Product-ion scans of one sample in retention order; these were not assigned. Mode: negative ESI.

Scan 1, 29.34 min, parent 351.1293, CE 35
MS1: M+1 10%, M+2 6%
Product m/z  Abund
333.069  5
321.196  5
305.176  5
291.209  100
261.087  26
231.136  10
189.044  97
171.018  29
127.036  11

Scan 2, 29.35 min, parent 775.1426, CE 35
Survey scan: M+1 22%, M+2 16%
Product m/z  Abund
757.234  100
741.205  55
739.193  9
723.255  33
709.386  14
705.395  5
697.386  11
691.333  7
645.181  29
627.292  6
611.307  18
579.217  8
575.292  5
465.346  5

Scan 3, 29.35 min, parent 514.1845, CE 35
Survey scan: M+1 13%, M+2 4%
Product m/z  Abund
496.314  5
442.281  8
375.135  16
374.234  70
373.204  38
352.196  100
351.199  59
292.094  23
291.185  18
261.047  5
231.179  4
225.177  5
190.060  12
189.111  22

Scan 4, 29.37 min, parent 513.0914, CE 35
Product m/z  Abund
495.248  4
373.113  86
351.243  100
291.132  29
261.149  7
225.119  5
189.037  21

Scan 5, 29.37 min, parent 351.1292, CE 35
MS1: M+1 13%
Product m/z  Abund
333.238  4
291.123  82
261.123  27
231.221  9
189.107  100
171.070  25
127.055  10

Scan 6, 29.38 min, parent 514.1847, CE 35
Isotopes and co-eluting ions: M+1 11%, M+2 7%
Product m/z  Abund
470.427  7
442.374  6
424.320  6
375.191  25
374.183  95
373.117  63
352.153  100
351.185  65
292.197  26
291.148  12
261.235  7
225.072  8
190.066  15
189.093  13

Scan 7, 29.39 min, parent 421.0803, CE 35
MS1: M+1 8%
Product m/z  Abund
333.118  100
259.095  12
170.929  5

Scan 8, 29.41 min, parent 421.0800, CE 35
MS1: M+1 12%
Product m/z  Abund
333.070  100
259.124  12
170.916  6

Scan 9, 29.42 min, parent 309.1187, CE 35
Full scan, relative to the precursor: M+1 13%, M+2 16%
Product m/z  Abund
291.138  12
263.103  15
257.025  9
247.140  5
189.100  6
180.946  9
160.950  6
147.063  100
143.050  9
130.905  8
128.971  19
118.880  16
112.908  11
101.035  22

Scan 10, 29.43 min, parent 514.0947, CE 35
Product m/z  Abund
495.408  5
441.203  5
375.168  4
374.135  59
373.115  63
352.214  29
351.160  100
341.202  5
292.173  8
291.105  25
261.139  9
190.153  6
189.108  24

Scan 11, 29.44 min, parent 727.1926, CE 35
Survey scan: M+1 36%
Product m/z  Abund
709.208  100
623.304  20
581.119  5
405.028  6
387.083  5

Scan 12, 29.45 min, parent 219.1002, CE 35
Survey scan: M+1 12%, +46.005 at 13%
Product m/z  Abund
147.097  12
88.899  100

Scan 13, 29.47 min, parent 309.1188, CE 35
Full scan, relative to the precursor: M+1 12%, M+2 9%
Product m/z  Abund
291.162  19
273.039  14
265.050  16
263.063  41
257.109  12
181.015  28
179.008  43
161.035  14
147.107  100
143.004  35
130.906  17
118.893  39
112.939  73
100.932  36

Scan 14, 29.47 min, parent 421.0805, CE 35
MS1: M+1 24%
Product m/z  Abund
333.146  100
259.043  11
170.917  5

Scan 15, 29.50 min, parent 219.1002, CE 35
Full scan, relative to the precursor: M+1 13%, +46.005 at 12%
Product m/z  Abund
147.029  11
88.905  100

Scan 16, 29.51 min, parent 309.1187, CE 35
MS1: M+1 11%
Product m/z  Abund
291.094  49
275.073  21
273.121  28
263.095  43
181.097  48
179.031  78
160.990  33
147.063  74
143.084  71
130.971  48
129.061  24
119.019  100
113.026  85
101.006  62

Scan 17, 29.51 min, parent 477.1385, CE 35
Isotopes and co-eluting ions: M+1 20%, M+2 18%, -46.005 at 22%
Product m/z  Abund
459.388  9
458.500  5
433.252  6
432.453  5
431.078  100
344.192  9
321.166  5
315.155  7
219.106  6
181.082  14

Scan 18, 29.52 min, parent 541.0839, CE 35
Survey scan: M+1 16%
Product m/z  Abund
523.165  72
507.199  76
489.117  25
475.286  100
465.069  9
457.277  44
439.286  10
411.183  17
399.246  11
379.281  10
377.222  22
361.276  12
345.188  16
257.135  10

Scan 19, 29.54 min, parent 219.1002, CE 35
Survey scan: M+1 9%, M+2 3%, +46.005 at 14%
Product m/z  Abund
146.981  11
88.891  100

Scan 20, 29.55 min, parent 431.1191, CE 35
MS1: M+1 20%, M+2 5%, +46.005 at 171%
Product m/z  Abund
413.048  16
387.231  7
385.131  24
339.198  5
311.116  13
299.064  21
293.212  6
281.095  11
269.146  5
243.139  4
221.077  8
191.102  5
178.991  9
136.942  100

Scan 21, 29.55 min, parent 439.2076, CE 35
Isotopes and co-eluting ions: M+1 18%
Product m/z  Abund
421.150  16
393.170  4
277.129  7
219.096  100

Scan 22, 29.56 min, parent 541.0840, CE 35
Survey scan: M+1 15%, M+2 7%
Product m/z  Abund
523.099  74
507.282  85
489.222  24
475.239  100
457.271  39
439.151  12
411.176  29
399.241  10
387.201  11
379.274  9
377.097  28
361.172  15
345.156  22
257.114  14

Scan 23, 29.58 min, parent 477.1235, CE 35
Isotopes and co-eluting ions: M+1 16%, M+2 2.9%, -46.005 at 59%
Product m/z  Abund
459.190  7
458.247  5
433.181  7
431.099  100
344.156  10
219.105  10
181.982  7
181.074  14

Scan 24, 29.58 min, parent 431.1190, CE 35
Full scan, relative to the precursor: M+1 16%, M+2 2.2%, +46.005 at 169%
Product m/z  Abund
413.128  10
385.234  9
311.059  8
299.172  20
293.212  5
281.120  9
221.136  4
191.118  6
178.941  10
136.911  100

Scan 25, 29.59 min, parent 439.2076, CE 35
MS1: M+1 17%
Product m/z  Abund
421.247  16
277.146  8
219.063  100

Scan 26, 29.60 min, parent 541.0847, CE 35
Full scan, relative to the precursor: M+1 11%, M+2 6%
Product m/z  Abund
523.135  76
507.286  77
489.217  17
475.294  100
465.167  8
457.272  62
445.300  8
439.280  13
411.193  29
387.161  7
377.112  24
361.252  14
345.213  19
257.036  15

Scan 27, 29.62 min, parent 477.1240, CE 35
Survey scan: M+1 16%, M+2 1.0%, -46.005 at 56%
Product m/z  Abund
459.141  11
433.278  7
431.202  100
344.118  6
343.221  7
309.131  5
219.144  9
182.045  5
180.973  10

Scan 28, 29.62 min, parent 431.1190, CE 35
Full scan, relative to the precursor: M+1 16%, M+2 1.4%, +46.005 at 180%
Product m/z  Abund
413.084  6
311.180  4
299.138  23
293.142  6
178.954  9
136.929  100

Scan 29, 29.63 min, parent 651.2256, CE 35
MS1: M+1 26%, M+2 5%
Product m/z  Abund
431.197  100
219.096  16

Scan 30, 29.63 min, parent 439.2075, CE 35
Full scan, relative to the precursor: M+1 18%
Product m/z  Abund
421.090  15
319.167  4
277.152  6
219.072  100

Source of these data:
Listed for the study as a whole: Petroselinum crispum, blank sample
Mass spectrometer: LTQ-FT (Thermo Fisher Scientific)
Sample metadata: tissue: root; cultivar: Paramount; treatment: cultivation shelf grown, 15N labeled
Project: LC-MS analysis of parsley
